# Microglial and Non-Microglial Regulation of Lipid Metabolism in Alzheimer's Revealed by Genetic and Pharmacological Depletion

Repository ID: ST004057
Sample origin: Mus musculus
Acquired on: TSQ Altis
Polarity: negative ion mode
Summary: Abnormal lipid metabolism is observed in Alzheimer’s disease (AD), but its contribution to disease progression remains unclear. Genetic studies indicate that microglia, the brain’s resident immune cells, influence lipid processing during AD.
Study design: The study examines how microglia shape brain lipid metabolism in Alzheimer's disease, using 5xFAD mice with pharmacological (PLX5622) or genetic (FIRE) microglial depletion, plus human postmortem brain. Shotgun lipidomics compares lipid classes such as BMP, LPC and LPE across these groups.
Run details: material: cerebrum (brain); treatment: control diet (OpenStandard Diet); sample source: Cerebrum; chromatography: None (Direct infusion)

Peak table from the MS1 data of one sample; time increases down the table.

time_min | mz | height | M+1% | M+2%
0.23 | 842.5 | 2.0e4 | - | -
0.23 | 716.6 | 1.9e4 | - | -
0.23 | 705.0 | 1.9e4 | - | -
0.23 | 871.6 | 1.8e4 | - | -
0.23 | 650.4 | 1.8e4 | - | -
0.23 | 817.9 | 1.8e4 | - | -
0.23 | 602.4 | 1.8e4 | - | -
0.23 | 700.4 | 1.8e4 | - | -
0.23 | 581.3 | 1.7e4 | 41 | -
0.23 | 665.6 | 1.7e4 | - | -
0.23 | 523.4 | 1.6e4 | - | -
0.23 | 961.5 | 1.6e4 | - | -
0.23 | 654.3 | 1.5e4 | - | -
0.23 | 666.4 | 1.3e4 | - | -
0.23 | 648.3 | 1.3e4 | - | -
0.23 | 506.2 | 1.3e4 | - | -
0.23 | 580.4 | 1.3e4 | - | -
0.23 | 542.4 | 1.2e4 | - | -
0.23 | 565.2 | 1.2e4 | - | -
0.23 | 568.4 | 1.1e4 | - | -
0.23 | 556.3 | 1.0e4 | - | -
0.23 | 507.3 | 9.6e3 | - | -
0.23 | 598.5 | 9.1e3 | - | -
0.23 | 504.1 | 7.2e3 | - | -
0.25 | 631.4 | 2.4e4 | - | -
0.25 | 553.2 | 1.8e4 | - | -
0.25 | 578.5 | 1.6e4 | - | -
0.25 | 555.5 | 1.2e4 | - | -
0.35 | 794.6 | 9.6e4 | - | -
0.35 | 531.1 | 1.7e4 | - | -
0.37 | 686.5 | 1.4e5 | - | -
0.37 | 679.4 | 6.9e4 | - | -
0.37 | 720.5 | 5.2e4 | - | -
0.37 | 711.3 | 1.6e4 | - | -
0.37 | 717.6 | 1.2e4 | - | -
0.60 | 525.9 | 1.5e4 | - | -
0.60 | 730.7 | 1.4e4 | - | -
0.60 | 894.8 | 1.4e4 | - | -
0.60 | 622.9 | 1.1e4 | - | -
0.60 | 915.4 | 1.1e4 | - | -
0.60 | 942.8 | 9.9e3 | - | -
0.60 | 933.8 | 9.5e3 | - | -
0.60 | 642.9 | 9.3e3 | - | -
0.60 | 641.9 | 6.9e3 | - | -
0.60 | 973.5 | 5.0e3 | - | -
0.62 | 610.9 | 2.0e4 | - | -
0.62 | 820.1 | 2.0e4 | - | -
0.62 | 817.3 | 1.6e4 | - | -
0.62 | 958.3 | 1.3e4 | - | -
0.62 | 978.8 | 1.3e4 | - | -
0.62 | 524.7 | 1.3e4 | - | -
0.62 | 731.7 | 1.2e4 | - | -
0.62 | 976.9 | 1.2e4 | - | -
0.62 | 755.8 | 1.1e4 | - | -
0.62 | 613.7 | 1.1e4 | - | -
0.62 | 927.6 | 9.5e3 | - | -
0.62 | 551.6 | 7.1e3 | - | -
0.62 | 555.8 | 6.4e3 | - | -
0.62 | 503.9 | 5.4e3 | - | -
0.62 | 557.7 | 5.3e3 | - | -
0.64 | 781.6 | 1.6e4 | - | -
0.64 | 867.9 | 1.6e4 | - | -
0.64 | 804.8 | 1.6e4 | - | -
0.64 | 601.9 | 1.6e4 | - | -
0.64 | 921.6 | 1.5e4 | 79 | -
0.64 | 523.9 | 1.5e4 | - | -
0.64 | 779.5 | 1.5e4 | - | -
0.64 | 866.6 | 1.4e4 | - | -
0.64 | 998.3 | 1.3e4 | - | -
0.64 | 981.8 | 1.3e4 | - | -
0.64 | 937.2 | 1.3e4 | - | -
0.64 | 758.9 | 1.2e4 | - | -
0.64 | 694.6 | 1.1e4 | - | -
0.64 | 679.9 | 1.0e4 | - | -
0.64 | 633.7 | 1.0e4 | - | -
0.64 | 571.2 | 8.8e3 | - | -
0.64 | 635.8 | 8.7e3 | - | -
0.64 | 542.3 | 7.5e3 | - | -
0.64 | 600.1 | 7.4e3 | - | -
0.64 | 529.8 | 6.9e3 | - | -
0.64 | 617.8 | 5.6e3 | - | -
0.65 | 928.8 | 1.7e4 | - | -
0.65 | 969.6 | 1.3e4 | - | -
0.65 | 532.8 | 1.3e4 | - | -
0.65 | 618.9 | 1.3e4 | - | -
0.65 | 849.7 | 1.3e4 | 67 | -
0.65 | 508.3 | 1.3e4 | - | -
0.65 | 655.0 | 1.2e4 | - | -
0.65 | 649.0 | 1.1e4 | - | -
0.65 | 639.0 | 1.0e4 | - | -
0.65 | 595.9 | 9.1e3 | - | -
0.65 | 861.8 | 9.0e3 | - | -
0.65 | 554.6 | 8.7e3 | - | -
0.65 | 800.9 | 8.6e3 | - | -
0.65 | 521.9 | 8.4e3 | - | -
0.65 | 652.8 | 8.1e3 | - | -
0.65 | 588.5 | 8.0e3 | - | -
0.65 | 793.1 | 7.5e3 | - | -
0.65 | 558.4 | 6.5e3 | - | -
0.65 | 567.0 | 6.2e3 | - | -
0.65 | 545.9 | 5.8e3 | - | -
0.67 | 686.2 | 3.0e4 | - | -
0.67 | 604.9 | 2.0e4 | - | -
0.67 | 757.0 | 2.0e4 | 66 | -
0.67 | 923.8 | 1.8e4 | - | -
0.67 | 625.0 | 1.7e4 | - | -
0.67 | 746.1 | 1.5e4 | - | -
0.67 | 769.7 | 1.5e4 | - | -
0.67 | 684.0 | 1.5e4 | - | -
0.67 | 892.9 | 1.4e4 | - | -
0.67 | 896.9 | 1.4e4 | - | -
0.67 | 615.9 | 1.4e4 | - | -
0.67 | 506.9 | 1.3e4 | - | -
0.67 | 831.1 | 1.2e4 | - | -
0.67 | 562.9 | 1.1e4 | - | -
0.67 | 696.5 | 1.1e4 | - | -
0.67 | 960.7 | 1.1e4 | - | -
0.67 | 564.2 | 1.1e4 | - | -
0.67 | 763.7 | 1.1e4 | - | -
0.67 | 879.6 | 1.1e4 | - | -
0.67 | 965.9 | 1.1e4 | - | -
0.67 | 741.0 | 1.0e4 | - | -
0.67 | 744.3 | 1.0e4 | - | -
0.67 | 600.9 | 8.5e3 | - | -
0.67 | 539.8 | 8.5e3 | - | -
0.67 | 779.0 | 8.2e3 | - | -
0.67 | 675.8 | 8.2e3 | - | -
0.67 | 690.8 | 7.8e3 | - | -
0.67 | 514.8 | 7.5e3 | - | -
0.67 | 597.4 | 4.7e3 | - | -
0.69 | 768.3 | 2.4e4 | - | -
0.69 | 935.1 | 2.0e4 | - | -
0.69 | 642.7 | 1.5e4 | - | -
0.69 | 609.0 | 1.4e4 | - | -
0.69 | 824.0 | 1.4e4 | - | -
0.69 | 681.1 | 1.1e4 | - | -
0.69 | 805.5 | 9.6e3 | - | -
0.69 | 730.0 | 9.2e3 | - | -
0.69 | 516.9 | 8.3e3 | - | -
0.69 | 953.1 | 7.2e3 | - | -
0.69 | 515.9 | 4.2e3 | - | -
0.70 | 774.6 | 2.0e4 | - | -
0.70 | 723.0 | 1.9e4 | - | -
0.70 | 955.7 | 1.8e4 | - | -
0.70 | 773.7 | 1.8e4 | - | -
0.70 | 501.0 | 1.7e4 | - | -
0.70 | 970.1 | 1.5e4 | - | -
0.70 | 636.0 | 1.1e4 | - | -
0.70 | 510.1 | 8.4e3 | - | -
0.70 | 625.5 | 7.6e3 | - | -
0.72 | 763.3 | 2.4e4 | - | -
0.72 | 862.3 | 2.1e4 | - | -
0.72 | 528.9 | 1.8e4 | - | -
0.72 | 978.2 | 1.8e4 | - | -
0.72 | 772.3 | 1.7e4 | - | -
0.72 | 802.9 | 1.6e4 | - | -
0.72 | 576.7 | 1.6e4 | 35 | -
0.72 | 986.7 | 1.5e4 | - | -
0.72 | 713.9 | 1.5e4 | 65 | -
0.72 | 801.1 | 1.4e4 | 55 | -
0.72 | 832.1 | 1.3e4 | - | -
0.72 | 586.2 | 1.3e4 | - | -
0.72 | 762.0 | 1.2e4 | - | -
0.72 | 913.9 | 1.2e4 | - | -
0.72 | 928.2 | 1.2e4 | - | -
0.72 | 568.9 | 1.1e4 | - | -
0.72 | 765.7 | 1.1e4 | - | -
0.72 | 630.0 | 1.1e4 | - | -
0.72 | 598.5 | 9.8e3 | - | -
0.72 | 711.6 | 9.6e3 | - | -
0.72 | 597.9 | 9.5e3 | - | -
0.72 | 683.1 | 9.1e3 | - | -
0.74 | 882.2 | 2.2e4 | - | -
0.74 | 593.6 | 1.4e4 | - | -
0.74 | 612.9 | 1.4e4 | - | -
0.74 | 719.6 | 1.3e4 | - | -
0.74 | 661.8 | 1.3e4 | - | -
0.74 | 627.1 | 1.2e4 | - | -
0.74 | 514.0 | 9.5e3 | - | -
0.74 | 565.8 | 9.4e3 | - | -
0.74 | 964.3 | 9.1e3 | - | -
0.74 | 911.7 | 9.0e3 | - | -
0.74 | 590.0 | 8.6e3 | - | -
0.74 | 512.7 | 8.3e3 | - | -
0.74 | 704.7 | 7.8e3 | - | -
0.75 | 877.2 | 2.5e4 | - | -
0.75 | 822.8 | 2.4e4 | - | -
0.75 | 933.1 | 2.0e4 | 38 | -
0.75 | 907.9 | 1.9e4 | - | -
0.75 | 811.9 | 1.6e4 | - | -
0.75 | 629.1 | 1.6e4 | - | -
0.75 | 635.2 | 1.5e4 | - | -
0.75 | 815.0 | 1.4e4 | - | -
0.75 | 556.8 | 1.0e4 | - | -
0.75 | 582.1 | 9.9e3 | - | -
0.75 | 519.4 | 8.4e3 | - | -
0.75 | 520.7 | 8.0e3 | - | -
0.75 | 911.0 | 6.2e3 | - | -
0.77 | 720.4 | 2.3e4 | - | -
0.77 | 727.9 | 2.0e4 | - | -
